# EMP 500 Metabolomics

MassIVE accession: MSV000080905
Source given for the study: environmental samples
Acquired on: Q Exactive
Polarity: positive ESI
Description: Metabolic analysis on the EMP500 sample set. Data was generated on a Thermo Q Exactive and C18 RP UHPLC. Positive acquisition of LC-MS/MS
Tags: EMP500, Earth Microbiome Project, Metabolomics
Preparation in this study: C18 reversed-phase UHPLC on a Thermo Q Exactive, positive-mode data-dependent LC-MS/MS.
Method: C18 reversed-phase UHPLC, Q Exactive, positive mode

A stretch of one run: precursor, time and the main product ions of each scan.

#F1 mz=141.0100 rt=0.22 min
(58.9539,15);(82.0140,15);(100.0244,100);(101.0252,8);(113.9638,9)
(117.9906,44);(118.0350,33);(128.0193,6);(130.0168,5);(136.0012,36)

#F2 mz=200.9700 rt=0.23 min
(100.0245,18);(105.0035,13);(110.0088,13);(128.0194,100);(129.0205,30)
(130.0169,41);(146.0300,17);(185.9858,50);(186.9846,44);(190.9891,10)

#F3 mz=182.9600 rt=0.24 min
(99.9800,9);(117.9906,100);(118.9916,22);(119.9878,32);(136.0013,85)
(137.0022,20);(137.9984,27);(141.0066,10);(149.0084,15);(159.0173,8)

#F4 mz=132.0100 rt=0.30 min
(58.9539,60);(99.9799,9);(100.0245,27);(100.0501,5);(108.9903,10)
(109.0555,26);(117.9906,100);(118.0350,9);(118.9914,8);(127.0008,9)

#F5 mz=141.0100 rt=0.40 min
(58.9539,35);(70.0655,8);(82.0140,7);(99.9800,10);(100.0245,54)
(117.9906,100);(118.0350,19);(118.9915,8);(136.0013,79);(137.0021,7)

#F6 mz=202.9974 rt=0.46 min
(82.0140,10);(86.0966,100);(100.0245,64);(118.0350,21);(175.0284,5)
(175.0458,4);(179.9813,55);(185.0291,4);(197.9920,50);(198.9928,4)

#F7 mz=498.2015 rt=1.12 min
(154.1341,3);(184.0906,100);(185.0990,9);(186.1064,3);(285.0803,6)
(377.1289,27);(454.2130,35);(455.2129,6)

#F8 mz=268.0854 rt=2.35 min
(171.0332,5);(189.0437,6);(209.0484,6);(209.1174,4);(227.0594,50)
(245.0698,100);(246.0733,5);(263.0803,42)

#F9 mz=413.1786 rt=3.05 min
(195.0630,4);(209.0788,18);(213.0734,4);(223.0948,5);(227.0895,33)
(295.1149,13);(309.1307,16);(313.1253,18);(327.1416,12);(413.1790,100)

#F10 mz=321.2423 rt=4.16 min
(69.0703,15);(81.0701,17);(93.0701,13);(95.0856,22);(107.0856,17)
(109.0649,40);(165.1277,31);(261.2213,16);(289.2158,100);(321.2386,95)

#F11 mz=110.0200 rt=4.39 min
(77.9990,8);(86.0066,4);(87.0042,100);(88.0043,6);(96.0094,11)
(97.0097,3)

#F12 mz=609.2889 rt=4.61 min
(209.0788,48);(223.0944,79);(309.1306,100);(310.1339,9);(323.1466,82)
(409.1838,68);(410.1859,7);(423.1993,19);(509.2360,29);(609.2892,88)

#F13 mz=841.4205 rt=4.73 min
(209.0795,58);(223.0945,100);(237.1105,53);(241.1045,36);(309.1310,60)
(323.1466,88);(337.1623,50);(341.1582,20);(423.1979,44);(841.4216,20)

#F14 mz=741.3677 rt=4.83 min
(209.0789,60);(223.0945,100);(237.1101,46);(241.1050,52);(309.1307,86)
(323.1469,87);(337.1618,56);(341.1576,30);(423.1994,49);(741.3682,61)

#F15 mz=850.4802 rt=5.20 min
(55.0547,9);(83.0493,100);(101.0598,22);(115.0756,13);(183.1018,29)
(201.1123,6);(215.1279,4);(283.1533,3);(301.1634,3)

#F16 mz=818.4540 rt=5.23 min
(55.0547,4);(83.0493,100);(101.0598,10);(183.1018,26)

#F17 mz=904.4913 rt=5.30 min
(55.0548,5);(69.0338,5);(83.0493,100);(101.0598,11);(169.0859,8)
(183.1017,27)

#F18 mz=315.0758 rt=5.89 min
(50.0400,2);(80.9482,13);(146.9434,3);(256.1192,16);(315.0756,100)

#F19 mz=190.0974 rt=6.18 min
(60.0813,21);(66.0342,10);(84.0447,25);(85.0285,10);(107.0605,49)
(125.0710,53);(130.0503,18);(131.0339,7);(148.0870,14);(190.0958,100)

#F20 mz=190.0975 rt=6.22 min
(60.0812,33);(66.0342,14);(84.0445,32);(104.0080,5);(107.0604,60)
(125.0711,64);(130.0500,25);(131.0338,5);(148.0868,17);(190.0959,100)

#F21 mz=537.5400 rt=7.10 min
(281.2951,25);(282.2789,100);(299.3054,24);(537.5405,4)

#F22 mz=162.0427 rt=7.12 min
(90.9766,4);(98.0001,5);(121.0163,89);(122.0715,7);(139.0269,96)
(162.0430,100)

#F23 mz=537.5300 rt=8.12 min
(80.9481,6);(281.2951,32);(282.2785,100);(283.2835,9);(299.3057,22)
(537.5361,7)

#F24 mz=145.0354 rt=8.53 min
(56.9653,3);(62.9295,4);(84.9599,100);(97.0078,4);(102.9704,24)
(118.9677,3);(120.9810,11);(121.9664,26);(122.0194,51)

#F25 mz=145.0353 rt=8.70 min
(56.9653,4);(84.9599,100);(97.0077,5);(99.0441,6);(102.9703,25)
(118.9674,4);(120.9809,11);(121.9662,12);(122.0193,61)

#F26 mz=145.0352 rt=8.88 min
(56.9653,3);(84.9599,100);(99.0441,9);(102.9703,23);(120.9809,10)
(121.9663,7);(122.0193,41)

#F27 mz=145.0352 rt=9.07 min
(56.9653,4);(84.9598,100);(97.0077,4);(99.0441,9);(102.9703,24)
(120.9809,10);(121.9662,6);(122.0193,55)

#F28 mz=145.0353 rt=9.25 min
(56.9653,3);(84.9599,100);(97.0077,4);(99.0442,8);(102.9703,24)
(120.9810,10);(121.9663,5);(122.0193,54)

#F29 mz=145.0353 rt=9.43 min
(56.9653,3);(84.9598,100);(97.0078,4);(99.0441,9);(102.9703,22)
(120.9809,11);(121.9663,5);(122.0193,59)
